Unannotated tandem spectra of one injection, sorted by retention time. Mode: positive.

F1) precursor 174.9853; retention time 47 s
[91.9665,11%];[113.0701,34%];[124.9835,16%];[129.0932,13%];[138.9614,13%];[140.9569,9%];[156.9537,16%];[156.9747,48%];[157.9707,15%];[158.9610,12%];[159.0112,8%];[159.0765,7%];[174.9851,100%]

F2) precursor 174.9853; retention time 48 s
[84.9534,10%];[110.9792,20%];[125.0035,14%];[131.0784,14%];[138.9638,20%];[156.9771,17%];[158.0058,26%];[158.0935,10%];[158.9686,7%];[159.0766,26%];[174.9841,100%]

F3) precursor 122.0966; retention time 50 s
[84.9629,12%];[104.9990,11%];[105.0688,53%];[106.0505,13%];[122.0981,100%]

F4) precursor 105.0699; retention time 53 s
[103.0573,9%];[105.0693,100%]

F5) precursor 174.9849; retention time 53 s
[97.0403,11%];[106.9919,11%];[118.0927,5%];[125.0615,8%];[126.0434,11%];[138.9637,16%];[140.9571,8%];[141.0966,14%];[147.0797,9%];[153.9717,9%];[156.9489,8%];[156.9771,18%];[158.0026,18%];[158.9687,10%];[159.0767,11%];[174.9847,100%]

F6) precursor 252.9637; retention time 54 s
[166.0869,28%];[173.0180,9%];[188.0335,13%];[190.0432,13%];[198.9348,47%];[199.1181,14%];[200.9376,16%];[209.0404,12%];[216.9413,64%];[217.9391,21%];[224.0781,8%];[229.0254,17%];[234.9042,14%];[234.9275,8%];[234.9506,100%];[235.1093,10%];[235.9518,14%];[236.9213,14%];[236.9517,14%];[237.0094,13%];[238.1543,12%];[251.1391,14%];[252.9609,88%]

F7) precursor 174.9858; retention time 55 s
[105.0132,17%];[106.9938,16%];[113.0700,10%];[114.0462,13%];[125.0012,9%];[131.0851,14%];[138.9653,30%];[141.0916,8%];[147.0794,14%];[155.9796,5%];[156.9796,21%];[157.0010,11%];[158.0044,41%];[159.0764,12%];[174.9852,100%]

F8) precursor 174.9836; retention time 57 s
[101.0293,25%];[106.9936,20%];[113.0256,16%];[125.0079,13%];[131.0509,21%];[138.9625,15%];[141.0554,14%];[151.9764,7%];[152.9945,8%];[156.9742,26%];[158.0007,16%];[174.9843,100%]

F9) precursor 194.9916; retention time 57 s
[86.1007,19%];[107.0659,12%];[108.9659,12%];[156.9760,19%];[158.9584,21%];[159.9693,9%];[176.9813,70%];[177.0834,23%];[177.9723,12%];[178.7888,9%];[178.9859,19%];[194.9914,100%]

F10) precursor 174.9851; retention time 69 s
[84.9625,24%];[106.9815,31%];[116.9763,25%];[130.0043,20%];[140.9663,19%];[152.0477,26%];[156.9665,17%];[158.9660,16%];[159.0915,23%];[174.9842,100%]

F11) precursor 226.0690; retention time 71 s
[140.8980,18%];[148.9453,11%];[151.1162,8%];[156.0769,15%];[157.0887,19%];[161.0343,19%];[166.0949,12%];[167.0705,57%];[168.9534,20%];[183.1155,20%];[184.9830,14%];[207.9854,11%];[209.9545,11%];[211.0959,7%];[226.0689,100%]

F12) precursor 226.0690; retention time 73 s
[129.9955,34%];[130.0477,29%];[167.0698,31%];[168.1003,18%];[184.9716,30%];[185.1639,14%];[207.1362,25%];[209.9517,22%];[210.0484,19%];[223.1553,17%];[226.0707,100%]

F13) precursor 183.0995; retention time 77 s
[84.9608,7%];[97.9705,7%];[102.0168,2%];[108.9537,4%];[112.9581,9%];[113.9661,8%];[123.0432,7%];[131.9738,11%];[138.0569,11%];[140.1096,9%];[141.9622,6%];[142.0445,10%];[148.9842,9%];[149.0522,10%];[155.0660,9%];[159.9686,27%];[165.0545,6%];[165.1031,10%];[166.0923,7%];[177.9780,10%];[183.0987,100%]

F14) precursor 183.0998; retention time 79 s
[77.1111,7%];[84.0437,4%];[97.9673,12%];[113.9663,6%];[131.9716,3%];[133.9695,6%];[138.0687,5%];[141.9564,5%];[142.9646,3%];[149.9825,3%];[154.9644,4%];[159.9694,18%];[160.9713,3%];[165.0905,4%];[166.0899,3%];[166.9688,7%];[172.9922,4%];[177.9810,9%];[178.9811,4%];[183.0985,100%]

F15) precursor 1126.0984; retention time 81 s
[118.0647,12%];[144.0931,17%];[146.0648,7%];[188.0715,31%];[189.0746,21%];[190.0766,9%];[205.0964,100%];[206.1015,25%];[249.0642,13%];[298.0700,12%];[329.9795,9%];[340.9287,10%];[370.1287,13%];[371.9508,10%];[409.9411,10%];[545.8776,12%];[565.9686,9%];[678.0093,8%];[678.9875,12%];[718.0573,17%];[789.9877,8%];[888.3428,14%];[910.8967,11%];[921.9230,10%];[922.0076,25%];[923.0052,24%];[1009.8422,14%];[1019.1473,9%]

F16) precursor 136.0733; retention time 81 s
[124.5255,14%];[136.0730,100%]

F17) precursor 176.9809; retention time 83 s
[97.9703,20%];[97.9920,21%];[106.9918,21%];[118.0839,16%];[129.9521,19%];[131.9736,19%];[136.0721,51%];[137.0780,23%];[141.9588,16%];[143.1021,22%];[154.0877,13%];[158.0033,22%];[158.9634,19%];[159.0765,13%];[159.9593,15%];[176.9809,100%]

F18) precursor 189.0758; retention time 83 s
[102.9682,12%];[118.0647,59%];[144.0820,42%];[146.0601,100%];[170.0550,31%];[171.1058,30%];[180.0854,49%]

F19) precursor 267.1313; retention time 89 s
[116.9635,14%];[137.0595,22%];[183.0965,18%];[204.9235,23%];[208.0886,20%];[230.1253,20%];[249.1424,11%];[251.0982,21%];[251.2371,21%];[267.1350,100%]

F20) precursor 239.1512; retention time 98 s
[118.0709,43%];[119.0858,42%];[133.0787,47%];[136.1145,62%];[153.1364,93%];[179.1146,47%];[181.0488,58%];[181.0809,47%];[194.1115,43%];[195.1645,33%];[196.1422,100%];[197.0777,38%];[199.0704,50%];[199.0985,37%];[200.0691,60%];[203.0008,32%];[204.0663,33%];[232.9525,28%];[234.1424,45%];[239.1529,77%]

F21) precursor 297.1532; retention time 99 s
[136.1144,6%];[173.0704,9%];[175.8190,7%];[177.0888,92%];[178.0919,11%];[179.0926,9%];[181.0621,16%];[182.0791,12%];[183.1024,22%];[197.1111,16%];[201.0279,9%];[208.0626,8%];[220.1308,6%];[225.1256,9%];[233.0740,8%];[235.1001,12%];[237.1194,100%];[237.1535,11%];[238.1264,23%];[243.9235,12%];[244.9354,7%];[258.9754,13%];[272.0025,13%];[274.1448,8%];[274.9169,10%];[279.1297,11%];[295.1417,17%];[297.1513,39%]

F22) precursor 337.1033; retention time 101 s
[86.0970,20%];[116.0649,19%];[118.0861,21%];[157.1034,32%];[183.0883,25%];[185.0877,28%];[188.0772,10%];[193.1022,26%];[215.1424,23%];[225.1115,25%];[258.8986,16%];[277.0708,25%];[277.1072,21%];[279.0300,23%];[279.1132,20%];[279.1351,19%];[290.9099,24%];[297.9662,31%];[309.1485,17%];[309.1835,22%];[310.9123,25%];[321.1218,15%];[330.1633,25%];[332.1420,10%];[335.0883,13%];[337.1032,100%]

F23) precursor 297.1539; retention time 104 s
[86.0989,17%];[121.0388,12%];[136.0355,13%];[136.1099,15%];[137.0618,10%];[162.8334,13%];[163.0266,11%];[177.0885,100%];[178.0896,14%];[179.1283,12%];[181.1051,13%];[183.0989,20%];[217.0747,10%];[237.1213,89%];[238.1007,9%];[238.1249,12%];[239.0773,11%];[239.0989,14%];[239.1513,10%];[240.0483,17%];[250.0012,15%];[261.1241,11%];[278.9337,10%];[279.1468,11%];[280.0790,13%];[295.1343,17%];[295.1750,10%];[297.1505,55%]

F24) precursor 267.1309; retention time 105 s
[166.0770,13%];[175.0886,15%];[203.0835,14%];[209.1186,23%];[237.0620,18%];[263.0298,8%];[267.1324,100%]

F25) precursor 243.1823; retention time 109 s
[99.0376,23%];[102.0729,23%];[123.1164,27%];[130.0854,26%];[138.0403,30%];[139.0765,33%];[175.1266,32%];[179.1059,22%];[182.1141,31%];[183.0990,29%];[184.0407,15%];[188.0144,25%];[188.0718,15%];[195.0671,17%];[197.0664,16%];[207.0671,22%];[215.1541,33%];[217.0687,14%];[225.0779,20%];[228.1206,22%];[230.9325,25%];[231.0202,23%];[243.1795,100%]

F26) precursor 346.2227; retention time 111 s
[102.0917,24%];[123.1247,19%];[144.0617,11%];[145.0482,11%];[175.1147,16%];[177.1020,15%];[183.1017,21%];[184.1704,16%];[190.1449,19%];[223.9917,14%];[230.1161,12%];[260.1241,19%];[269.1069,9%];[277.0973,18%];[283.1166,14%];[295.9621,22%];[299.2119,11%];[302.0641,11%];[304.1374,8%];[304.1686,17%];[312.0721,11%];[324.1624,18%];[327.0371,21%];[330.1380,8%];[331.0504,15%];[344.1678,15%];[346.2229,100%]

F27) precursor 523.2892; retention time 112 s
[107.0887,16%];[130.0521,20%];[184.0596,23%];[184.1731,24%];[225.0002,17%];[226.1550,48%];[227.1576,35%];[280.1331,21%];[281.1416,22%];[301.1925,18%];[311.9244,26%];[323.1520,25%];[341.2406,18%];[356.9096,16%];[377.8651,30%];[410.1378,20%];[411.9386,15%];[447.8493,28%];[456.8795,16%];[475.7791,21%];[484.2390,16%];[490.5965,17%];[497.2486,21%];[511.2182,24%];[513.2735,18%];[516.9753,19%];[517.7272,26%];[523.2880,100%]

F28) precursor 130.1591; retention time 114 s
[101.0215,7%];[130.1600,100%]

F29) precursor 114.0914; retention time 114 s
[76.2199,3%];[96.0697,16%];[114.0930,100%]

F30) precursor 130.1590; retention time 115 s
[101.0255,14%];[130.1592,100%]

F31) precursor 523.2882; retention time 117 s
[129.1000,19%];[159.1091,11%];[226.1541,49%];[227.1641,11%];[251.0571,11%];[251.0855,10%];[265.1101,11%];[268.1310,8%];[274.9434,10%];[281.1530,11%];[282.1457,10%];[298.1622,8%];[323.1592,10%];[326.2776,9%];[342.1904,13%];[349.1325,9%];[350.6784,9%];[366.4324,8%];[377.1183,8%];[380.0321,12%];[383.1247,10%];[416.1935,9%];[485.3544,9%];[486.7489,10%];[498.4705,9%];[510.1606,16%];[520.4995,11%];[523.2862,100%]

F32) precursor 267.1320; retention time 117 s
[91.0369,21%];[93.0679,21%];[120.0810,23%];[139.0718,21%];[144.0282,31%];[168.0794,17%];[189.0453,15%];[198.0882,13%];[201.1409,15%];[207.0900,24%];[211.8717,12%];[226.9551,25%];[227.0511,18%];[227.1771,14%];[231.2595,9%];[232.0445,18%];[241.0242,10%];[249.1202,20%];[250.0924,28%];[250.1334,17%];[264.1253,5%];[267.1316,100%]

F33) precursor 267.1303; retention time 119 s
[121.0804,24%];[136.0796,27%];[178.0653,20%];[194.1697,14%];[202.0627,24%];[202.1391,17%];[206.0795,17%];[222.1238,12%];[224.1293,23%];[238.1297,19%];[243.0472,14%];[248.9410,18%];[249.1249,18%];[250.0829,17%];[252.0993,20%];[265.1165,18%];[265.1522,17%];[267.1330,100%]

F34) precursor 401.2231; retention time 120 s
[94.0619,24%];[123.0496,29%];[125.0993,25%];[129.1045,26%];[132.0972,31%];[144.0976,29%];[147.1520,29%];[155.1040,27%];[171.1033,30%];[175.1187,24%];[185.0931,24%];[185.1637,47%];[186.1242,28%];[198.0798,25%];[212.0890,100%];[214.1118,25%];[223.0896,40%];[230.1011,24%];[231.0869,29%];[234.1242,29%];[243.1405,29%];[264.0821,30%];[265.0000,25%];[271.0576,29%];[298.1760,29%];[383.8932,29%];[393.7098,29%];[401.2238,51%]

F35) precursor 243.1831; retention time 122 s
[82.0725,5%];[86.0989,9%];[102.0548,4%];[102.0919,58%];[103.0814,4%];[103.0954,11%];[105.0704,4%];[123.1162,22%];[128.1081,4%];[136.0796,3%];[147.1157,4%];[154.0852,7%];[171.0563,4%];[178.0547,3%];[182.0781,7%];[183.0828,4%];[183.1125,4%];[184.1744,7%];[188.0690,4%];[189.0891,4%];[198.1049,4%];[200.0972,4%];[215.1511,4%];[221.1010,4%];[225.0450,4%];[225.0855,8%];[239.0618,4%];[243.1827,100%]

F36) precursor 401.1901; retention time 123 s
[141.0562,23%];[152.1115,19%];[167.0662,17%];[187.0680,19%];[211.0889,21%];[212.0885,100%];[213.0930,39%];[219.0360,17%];[223.0969,36%];[223.1400,16%];[230.1161,17%];[241.1447,22%];[253.0932,19%];[257.0657,22%];[287.1653,16%];[293.1389,24%];[302.1020,18%];[307.1244,23%];[309.0994,28%];[326.1337,18%];[355.2090,23%];[366.3827,28%];[367.0119,17%];[381.6643,17%];[383.1909,20%];[393.1487,24%];[393.2284,17%];[399.1954,28%]

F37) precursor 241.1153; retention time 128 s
[83.0261,12%];[86.0971,10%];[112.9791,10%];[152.0649,9%];[156.0768,8%];[159.0741,5%];[165.9151,9%];[167.0354,13%];[169.0179,11%];[181.0538,11%];[181.0827,100%];[182.0871,9%];[183.0426,7%];[183.1153,9%];[198.1555,7%];[220.0659,14%];[223.1253,7%];[233.0741,8%];[241.1156,30%]

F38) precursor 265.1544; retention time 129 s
[93.0680,23%];[101.0555,9%];[102.0891,14%];[111.1031,6%];[120.0785,44%];[121.0981,26%];[123.1160,34%];[144.1048,19%];[156.0719,19%];[166.0842,100%];[167.0896,23%];[170.0578,26%];[177.0359,27%];[184.0706,27%];[186.1216,15%];[200.1284,19%];[205.0812,37%];[206.0884,19%];[206.1227,33%];[207.0615,24%];[207.0973,51%];[229.0994,27%];[241.0831,13%];[244.0980,29%];[245.0978,30%];[246.0934,17%];[249.0733,22%];[257.1107,26%]

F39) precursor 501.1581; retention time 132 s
[120.0788,8%];[169.0515,7%];[170.0550,6%];[173.1594,6%];[189.0041,7%];[210.0800,7%];[212.0804,9%];[213.1413,8%];[239.9956,6%];[254.0921,6%];[265.0322,6%];[265.9992,8%];[270.1761,6%];[285.1036,9%];[328.0786,6%];[347.9834,9%];[351.0960,7%];[354.1176,6%];[403.2101,9%];[438.1751,8%];[438.9842,10%];[453.0732,7%];[474.9278,7%];[492.3224,6%];[494.8488,6%];[499.1819,7%];[499.6537,7%];[501.1572,100%]

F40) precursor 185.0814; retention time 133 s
[91.9492,88%];[130.9985,55%];[132.9201,76%];[133.1038,58%];[140.1164,91%];[153.0527,94%];[155.8080,42%];[162.0160,88%];[163.0163,73%];[166.0715,33%];[167.0147,85%];[167.0687,100%];[167.0945,85%];[169.0903,85%];[170.0602,73%];[174.0463,67%];[185.0783,100%]

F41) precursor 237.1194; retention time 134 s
[86.0951,19%];[135.0894,15%];[136.1144,19%];[138.0613,15%];[156.0741,13%];[158.0658,15%];[174.0620,20%];[177.0878,100%];[177.1655,16%];[178.0908,16%];[179.0525,15%];[181.0004,19%];[181.0513,12%];[190.0294,18%];[191.0438,18%];[193.0501,16%];[195.1003,12%];[196.1198,13%];[209.9800,9%];[219.0567,20%];[221.1098,20%]

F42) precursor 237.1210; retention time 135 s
[110.0706,7%];[134.0338,11%];[143.1167,11%];[145.0866,15%];[153.0981,9%];[167.1075,8%];[177.0120,10%];[177.0903,100%];[178.0928,23%];[182.0255,18%];[192.0058,11%];[193.0448,13%];[193.9894,17%];[196.9603,10%];[199.0142,14%];[199.0845,13%];[203.1286,8%];[219.1422,10%];[220.9975,9%];[221.0839,12%];[225.0152,15%];[225.0749,17%];[225.1168,11%];[228.0876,16%];[233.0558,9%]

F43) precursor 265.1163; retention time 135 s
[84.0855,13%];[90.0534,13%];[110.0518,10%];[116.0778,15%];[120.0833,11%];[122.0620,11%];[136.0820,11%];[139.0436,14%];[151.0769,15%];[165.1106,12%];[168.0252,11%];[188.9769,17%];[203.0264,15%];[206.0396,12%];[209.0808,10%];[214.0892,9%];[219.0420,11%];[219.1068,10%];[220.1250,13%];[225.0480,15%];[226.0949,17%];[236.0447,11%];[238.1360,12%];[239.1266,10%];[243.2213,12%];[247.1284,7%];[256.1407,17%];[265.1143,100%]

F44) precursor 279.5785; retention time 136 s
[98.9772,25%];[110.9730,22%];[123.0828,21%];[153.0612,25%];[162.0239,28%];[167.0715,38%];[169.0491,47%];[176.1018,40%];[177.0651,23%];[184.0725,31%];[185.0091,21%];[185.0809,100%];[187.0502,35%];[196.0866,25%];[196.1061,21%];[202.0204,22%];[204.0311,23%];[215.0258,27%];[223.0659,22%];[232.0559,58%];[233.0894,22%];[241.0027,23%];[244.0420,21%];[244.9669,25%];[245.0323,21%];[259.0670,27%];[268.0721,49%];[277.0687,30%]

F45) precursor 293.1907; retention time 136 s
[102.0751,17%];[102.0923,62%];[116.0672,14%];[123.1137,17%];[124.1212,11%];[128.1064,9%];[129.1272,14%];[132.1065,12%];[145.0434,10%];[163.0928,12%];[165.0186,11%];[171.0617,12%];[193.1377,51%];[202.1062,100%];[203.0804,8%];[203.1122,10%];[205.0719,9%];[221.1131,10%];[228.1121,9%];[233.1472,9%];[237.0924,14%];[241.1573,12%];[250.0958,14%];[282.9158,13%];[284.2203,10%];[287.0644,9%];[291.0766,9%];[293.1917,76%]

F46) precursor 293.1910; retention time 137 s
[98.9764,8%];[102.0914,26%];[121.0960,7%];[123.1171,20%];[124.1191,12%];[128.1088,9%];[128.9871,7%];[145.0492,20%];[155.1057,14%];[159.0969,7%];[162.0646,7%];[182.0902,8%];[183.0886,8%];[193.0285,6%];[193.1411,35%];[194.1451,6%];[202.1086,50%];[203.1127,14%];[204.0780,8%];[206.1228,10%];[206.1457,7%];[211.0959,6%];[251.1900,11%];[269.0845,8%];[274.0893,10%];[284.1869,13%];[285.1950,8%];[293.1915,100%]

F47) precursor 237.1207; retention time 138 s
[87.0979,16%];[108.0368,13%];[110.0666,11%];[131.0307,19%];[137.0993,18%];[161.0900,12%];[167.0356,20%];[169.1269,13%];[177.0387,26%];[177.0886,100%];[177.1686,16%];[178.1001,16%];[179.0983,17%];[180.1071,11%];[191.1213,12%];[193.0534,10%];[209.9575,14%];[217.0896,29%];[219.0600,16%];[219.1396,10%];[221.0659,13%];[228.1511,19%]

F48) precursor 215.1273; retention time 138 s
[86.0953,10%];[94.0620,16%];[111.0801,16%];[128.0186,19%];[139.0626,17%];[153.0909,24%];[154.1260,21%];[156.9539,19%];[163.0802,13%];[171.1192,10%];[173.1074,21%];[184.9391,22%];[196.9131,19%];[196.9382,22%];[196.9857,17%];[197.1842,15%];[198.9612,16%];[199.1466,14%];[202.0829,8%];[215.1271,100%]

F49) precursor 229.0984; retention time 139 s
[107.0867,22%];[115.0717,12%];[161.0520,37%];[165.0596,19%];[168.0693,32%];[169.1191,27%];[171.1061,16%];[175.0043,10%];[175.0780,12%];[182.1574,21%];[183.0902,68%];[184.9634,15%];[188.0748,18%];[191.9481,24%];[193.1031,20%];[194.1340,18%];[201.1751,12%];[211.1229,25%];[213.1232,12%];[229.1013,100%]

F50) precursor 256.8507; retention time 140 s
[85.0655,23%];[102.0913,94%];[106.0486,26%];[110.0791,30%];[113.0745,24%];[114.0635,30%];[123.1158,100%];[128.1042,28%];[132.0768,23%];[137.0573,23%];[156.1117,24%];[165.0878,22%];[168.0693,22%];[184.1718,41%];[193.1385,33%];[194.0507,23%];[194.1312,26%];[195.0980,28%];[202.1108,62%];[203.1102,26%];[212.1301,29%];[225.0692,32%];[231.1235,35%];[234.0970,37%];[245.1166,29%];[255.1219,26%];[255.1571,31%];[256.8511,63%]

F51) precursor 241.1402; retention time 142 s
[86.0904,20%];[96.0443,12%];[102.0912,25%];[120.0812,17%];[123.1199,17%];[123.1426,17%];[124.1196,20%];[129.0685,23%];[132.1031,70%];[141.0706,22%];[143.0049,19%];[144.1025,27%];[156.0794,20%];[171.0175,17%];[177.1076,13%];[178.9809,18%];[181.0517,21%];[181.0785,15%];[183.1101,14%];[194.1450,23%];[197.1270,74%];[198.1473,13%];[202.1108,15%];[204.1149,14%];[222.9589,19%];[225.1229,25%];[226.0293,14%];[241.1399,100%]

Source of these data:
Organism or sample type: Homo sapiens
Instrument: maXis
Study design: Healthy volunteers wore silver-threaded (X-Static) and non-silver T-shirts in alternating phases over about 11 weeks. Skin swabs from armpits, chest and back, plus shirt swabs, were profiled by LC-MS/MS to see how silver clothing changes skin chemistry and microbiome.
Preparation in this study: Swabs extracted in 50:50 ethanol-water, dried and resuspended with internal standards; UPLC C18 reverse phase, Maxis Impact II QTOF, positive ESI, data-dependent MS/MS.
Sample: clinical group: healthy; time: Week 7; material: skin swab, chest; method: reverse phase C18, positive ESI, Maxis Impact II
Project: Lululemon clothes study
